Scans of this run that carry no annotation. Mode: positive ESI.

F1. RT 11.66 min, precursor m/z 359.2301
90.944	37
156.962	10
158.941	33
226.935	6
357.199	11
359.232	100

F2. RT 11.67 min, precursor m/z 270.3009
83.051	9
92.060	4
114.097	6
134.976	5
184.183	6
186.200	34
226.236	24
227.235	4
268.247	10
270.301	100

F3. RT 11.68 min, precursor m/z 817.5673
122.952	2
167.011	2
170.002	2
200.933	2
226.933	10
227.941	2
243.923	2
272.964	2
362.921	2
474.926	2
494.260	2
538.255	24
539.195	2
539.266	51
540.266	19
541.278	4
558.150	3
685.435	2
815.668	2
817.566	100

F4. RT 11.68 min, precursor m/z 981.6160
191.011	2
200.932	2
226.935	7
336.921	2
515.244	3
586.222	2
588.228	2
597.214	2
599.299	8
600.307	4
615.294	17
616.299	15
617.301	4
618.310	2
627.296	2
629.235	9
671.285	15
672.299	9
675.302	3
683.280	3
703.314	44
704.318	20
951.587	3
979.072	2
981.613	100

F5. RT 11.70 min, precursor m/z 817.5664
158.940	4
226.934	6
270.963	2
362.919	2
537.258	2
538.255	36
539.263	82
540.267	27
541.269	7
817.568	100

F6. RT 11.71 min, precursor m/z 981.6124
158.942	3
226.934	10
268.950	4
305.984	3
497.234	3
543.272	4
570.246	3
599.296	6
600.268	3
600.307	6
601.305	3
615.296	30
616.298	20
617.288	4
627.307	3
629.228	6
630.237	4
643.295	4
671.287	27
672.285	23
673.286	4
674.302	2
675.331	3
677.286	3
702.299	3
703.313	50
704.318	15
705.308	7
979.583	4
981.616	100

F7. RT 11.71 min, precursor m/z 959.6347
226.935	14
456.267	3
547.229	3
593.313	100
594.317	60
595.319	13
596.330	3
606.247	2
607.252	9
608.260	4
621.304	2
679.316	3
680.320	4
681.332	37
682.332	22
683.338	10
872.623	14
873.624	6
885.555	8
886.554	6
893.560	3
901.605	3
959.633	65

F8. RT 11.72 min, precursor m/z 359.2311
90.944	30
156.963	5
158.939	23
222.959	6
226.936	7
357.188	5
359.231	100

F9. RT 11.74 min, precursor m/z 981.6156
226.932	6
336.915	3
362.913	4
503.234	2
543.269	4
586.224	2
593.308	2
599.315	6
600.302	7
615.295	28
616.294	18
617.308	8
627.289	3
629.236	8
630.246	4
671.283	26
672.287	12
675.320	2
683.289	4
684.285	3
703.316	68
704.317	20
705.316	9
981.615	100

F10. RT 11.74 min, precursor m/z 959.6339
158.941	3
159.014	2
200.932	2
226.933	12
358.937	2
413.209	3
593.312	100
594.320	54
595.321	18
596.335	4
606.243	4
607.256	7
607.368	2
608.251	6
609.270	4
680.334	4
681.330	51
682.331	24
683.346	6
684.351	2
871.610	4
872.622	15
873.617	10
874.639	4
885.547	10
886.551	4
959.633	72

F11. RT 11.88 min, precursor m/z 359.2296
90.944	29
158.941	19
222.962	5
226.936	7
357.190	7
359.232	100

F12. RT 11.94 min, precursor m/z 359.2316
90.943	40
156.961	6
158.938	28
222.959	7
226.936	9
359.229	100

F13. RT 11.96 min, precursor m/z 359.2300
90.943	31
156.962	7
158.939	16
222.954	4
226.933	18
289.087	4
357.194	9
359.229	100

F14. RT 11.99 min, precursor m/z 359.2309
90.943	33
158.938	22
222.957	4
226.937	14
357.192	8
359.231	100

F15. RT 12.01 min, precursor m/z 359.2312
90.943	20
156.964	5
158.938	9
226.933	8
359.231	100

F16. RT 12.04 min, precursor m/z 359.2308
90.944	40
156.926	4
156.964	5
158.940	33
222.960	4
226.933	13
343.207	4
357.193	6
359.232	100

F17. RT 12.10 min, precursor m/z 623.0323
90.944	4
158.942	5
200.934	4
226.935	14
289.928	8
290.914	6
329.952	5
331.944	9
351.947	4
352.947	4
373.954	6
393.965	15
413.970	8
415.964	4
455.980	14
457.980	4
475.990	18
477.987	32
540.001	76
541.012	7
558.014	21
602.026	4
621.441	9
623.031	100

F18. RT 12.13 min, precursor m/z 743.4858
176.970	3
194.982	100
195.987	3
200.931	4
226.935	3
336.914	2
549.487	18
550.488	5
571.468	7
572.469	2
575.503	3
743.485	17

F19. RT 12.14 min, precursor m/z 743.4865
176.970	3
194.982	100
195.985	5
200.931	3
549.484	14
550.490	6
571.467	5
572.468	2
573.482	2
575.500	6
743.484	20

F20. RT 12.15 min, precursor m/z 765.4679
101.041	3
158.938	3
176.970	4
194.982	90
198.954	53
199.957	3
216.965	9
226.933	8
239.219	2
299.186	6
301.203	2
437.195	4
489.262	6
511.235	6
549.492	4
573.487	4
575.500	24
576.503	4
597.486	9
691.428	2
765.470	100

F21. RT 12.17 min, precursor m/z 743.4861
194.982	100
195.988	4
200.932	6
549.486	21
550.491	8
571.470	4
573.484	3
575.502	9
743.484	21

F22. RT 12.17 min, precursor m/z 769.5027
194.983	100
195.986	4
198.954	10
226.932	4
573.488	2
575.503	11
576.506	5
577.506	2
597.483	5
766.473	17
767.476	8
769.504	17

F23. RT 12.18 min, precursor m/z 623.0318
289.930	4
290.918	5
331.943	12
351.949	8
353.945	4
393.964	15
413.972	13
415.966	11
455.981	16
457.978	5
475.989	18
477.985	31
478.981	5
540.004	82
541.003	8
558.015	25
623.032	100

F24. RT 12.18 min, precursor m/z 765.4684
158.941	4
194.982	100
198.955	36
216.965	4
226.933	6
299.185	2
489.257	4
511.242	3
573.489	3
575.504	15
576.506	4
578.549	3
597.485	6
765.468	56

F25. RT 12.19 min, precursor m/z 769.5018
158.940	3
176.971	2
194.982	100
195.986	4
198.954	8
226.934	15
362.918	3
430.904	3
575.502	14
576.505	6
597.485	6
598.485	3
766.471	13
767.478	6
769.500	20

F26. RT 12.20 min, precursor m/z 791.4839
158.939	3
176.971	2
194.982	5
198.954	52
199.955	2
200.932	2
216.967	8
226.935	8
252.857	1
301.201	1
325.201	3
336.916	1
388.841	1
404.903	1
437.200	2
456.837	1
489.254	4
511.241	3
512.243	1
513.252	2
575.501	2
789.463	13
791.484	100

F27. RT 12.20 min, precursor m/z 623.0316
200.932	7
226.933	7
289.930	5
290.914	4
291.926	5
331.944	10
351.953	5
393.965	15
413.969	10
415.965	9
455.982	15
475.989	12
477.983	27
478.975	4
540.004	81
541.007	10
558.014	23
559.017	3
623.031	100

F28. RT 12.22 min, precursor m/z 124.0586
64.892	3
65.997	2
77.003	2
79.019	3
80.016	4
83.026	36
84.033	2
95.027	3
96.045	2
106.036	2
107.029	8
108.041	2
121.060	5
122.067	7
124.059	100

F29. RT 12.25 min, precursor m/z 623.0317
289.930	6
331.943	10
351.952	6
353.946	4
393.963	17
413.971	11
415.967	11
455.981	18
457.979	4
475.990	15
477.984	30
540.004	83
541.007	10
558.015	26
623.032	100

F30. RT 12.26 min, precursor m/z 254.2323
69.033	4
70.035	3
81.034	5
85.055	4
86.062	5
95.053	3
101.907	3
109.072	4
114.099	4
135.088	3
137.105	4
151.124	3
154.144	3
173.059	4
198.083	4
209.862	4
210.201	5
211.209	3
212.218	100
213.220	13
215.873	5
233.882	6
254.231	13

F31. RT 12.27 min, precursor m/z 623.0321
269.923	4
289.930	7
290.913	4
331.944	11
351.950	7
353.950	4
393.964	19
395.960	5
413.970	12
415.966	12
455.983	15
457.982	5
475.989	18
477.985	31
540.003	81
541.007	8
558.015	29
559.016	4
623.032	100

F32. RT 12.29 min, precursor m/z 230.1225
65.996	3
82.030	3
83.026	2
86.907	2
100.925	4
101.938	2
103.931	3
107.030	31
108.033	4
116.921	12
117.929	16
118.938	78
119.945	15
120.936	14
121.930	3
122.947	3
124.059	72
125.064	4
128.935	17
129.942	4
130.933	4
131.943	2
134.934	8
135.946	2
140.032	2
141.954	2
145.928	9
147.931	3
148.061	36
149.057	26
150.932	9
155.951	3
159.044	2
173.062	3
189.090	10
230.123	100

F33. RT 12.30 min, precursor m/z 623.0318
289.930	6
331.943	8
351.950	6
353.946	4
393.964	18
413.970	7
415.966	10
455.982	15
457.979	6
475.990	17
477.986	29
540.004	83
541.005	9
558.015	27
623.031	100

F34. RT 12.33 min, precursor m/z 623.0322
125.963	4
269.921	4
289.930	7
331.943	11
351.949	8
353.945	5
373.958	4
393.963	18
413.971	13
415.966	10
455.983	19
457.979	5
475.989	20
477.985	33
478.982	4
540.004	87
541.006	9
558.015	30
623.032	100

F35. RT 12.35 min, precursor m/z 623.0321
289.930	6
290.915	4
291.926	4
311.936	4
329.946	4
331.944	11
351.950	8
393.963	20
413.970	13
415.966	14
455.983	18
457.979	4
475.990	20
477.986	32
478.982	4
540.004	88
541.007	9
558.015	29
623.031	100

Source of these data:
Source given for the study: Rivulariaceae
Acquired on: maXis
Method: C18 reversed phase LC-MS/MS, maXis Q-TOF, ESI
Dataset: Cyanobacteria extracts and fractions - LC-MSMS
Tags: Rivulariaceae, Cyanobacteria
Repository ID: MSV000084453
